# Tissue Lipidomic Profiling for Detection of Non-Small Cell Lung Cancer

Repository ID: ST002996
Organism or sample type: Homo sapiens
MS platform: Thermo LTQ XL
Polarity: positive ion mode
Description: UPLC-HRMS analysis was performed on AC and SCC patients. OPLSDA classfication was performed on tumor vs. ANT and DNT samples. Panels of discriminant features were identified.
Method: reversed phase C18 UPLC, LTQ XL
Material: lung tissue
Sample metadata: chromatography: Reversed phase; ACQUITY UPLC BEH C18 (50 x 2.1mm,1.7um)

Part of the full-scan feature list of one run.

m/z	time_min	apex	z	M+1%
787.8141	14.74	4.7e4	-	-
787.5015	14.74	3.5e4	-	-
787.4545	14.74	3.4e4	3	142
787.4060	14.74	3.3e4	2	61
813.4616	14.74	3.2e4	-	-
787.3887	14.74	2.8e4	2	131
813.9479	14.74	2.6e4	-	-
787.6132	14.76	1.1e5	-	-
791.6804	14.76	8.1e4	-	-
197.1957	14.76	6.6e4	-	-
809.6504	14.76	5.2e4	1	38
787.7771	14.76	5.0e4	-	-
787.5580	14.76	4.9e4	3	76
787.5444	14.76	3.3e4	1	78
673.6316	14.76	2.9e4	-	-
813.7345	14.77	1.8e5	-	-
1265.8446	14.77	1.6e5	1	77
1282.8710	14.77	6.1e4	1	77
788.7399	14.77	5.6e4	-	-
838.6662	14.77	3.0e4	-	-
1219.4925	14.77	2.4e4	-	-
771.6393	14.79	4.8e4	-	-
856.6776	14.79	2.6e4	1	70
813.6099	14.80	1.2e5	-	-
850.6298	14.80	8.1e4	1	50
865.7139	14.80	2.6e4	1	63
672.6283	14.82	5.4e4	-	-
1494.2557	14.82	4.0e4	1	66
808.6225	14.83	2.0e5	1	39
758.5693	14.83	9.3e4	-	-
926.7431	14.83	5.6e4	-	-
748.5847	14.83	3.7e4	1	40
858.6350	14.83	3.6e4	-	-
780.5918	14.83	3.4e4	1	49
794.6059	14.83	3.2e4	1	49
680.4793	14.83	3.1e4	-	-
824.6143	14.84	2.3e5	1	47
813.6450	14.84	1.5e5	-	-
832.6036	14.84	9.1e4	1	59
646.5759	14.84	4.4e4	1	40
928.7130	14.84	4.4e4	1	72
726.6394	14.84	3.5e4	1	51
898.7262	14.84	2.6e4	-	-
818.6792	14.84	2.6e4	-	-
719.6381	14.84	2.5e4	-	-
826.6301	14.86	1.3e5	1	47
766.6562	14.86	1.2e5	1	35
758.6292	14.86	1.1e5	1	58
744.5902	14.86	6.4e4	1	40
652.5862	14.86	2.9e4	1	54
718.6338	14.86	2.8e4	-	-
695.5577	14.86	2.4e4	-	-
790.5602	14.87	2.3e5	-	-
593.5971	14.87	1.2e5	1	39
722.6075	14.87	9.0e4	1	45
792.6708	14.87	8.1e4	1	44
712.5868	14.87	2.8e4	1	47
927.7449	14.87	2.8e4	-	-
816.7258	14.89	4.3e4	-	-
749.6249	14.89	2.9e4	-	-
815.7716	14.89	2.8e4	-	-
752.5594	14.89	2.4e4	1	43
806.6514	14.89	2.2e4	-	-
810.6011	14.90	5.9e4	1	50
849.7032	14.90	4.5e4	1	52
1122.7857	14.90	3.2e4	1	61
886.6655	14.90	2.7e4	-	-
203.9271	14.90	2.5e4	-	-
666.6389	14.92	2.2e5	1	38
760.5855	14.92	2.1e5	1	36
786.6021	14.92	1.5e5	-	-
791.5629	14.92	9.9e4	-	-
674.6070	14.92	5.5e4	1	49
837.6803	14.92	4.8e4	1	56
596.5968	14.92	4.0e4	1	37
784.5870	14.92	2.5e4	-	-
800.6532	14.93	1.6e5	-	-
850.6667	14.93	1.2e5	1	50
648.5925	14.95	1.7e5	1	44
815.7473	14.95	6.1e4	1	31
885.6620	14.95	3.7e4	-	-
859.7247	14.96	1.2e5	1	48
774.6376	14.96	9.1e4	1	52
830.6606	14.96	4.8e4	-	-
908.7317	14.96	4.4e4	1	57
700.6232	14.96	2.7e4	1	51
804.6486	14.96	2.6e4	1	54
852.6452	14.96	2.4e4	1	66
792.5653	14.96	2.3e4	-	-
1382.9259	14.96	2.2e4	1	53
660.6283	14.98	1.1e5	1	31
813.6581	14.98	5.3e4	-	-
879.7341	14.98	3.4e4	-	-
946.7689	14.98	2.3e4	-	-
861.6193	14.98	2.3e4	-	-
725.6261	14.98	2.2e4	-	-
608.5970	14.99	1.7e5	1	35
829.7237	14.99	3.0e4	-	-
598.5763	15.01	7.1e4	1	36
1359.9145	15.01	3.0e4	-	-
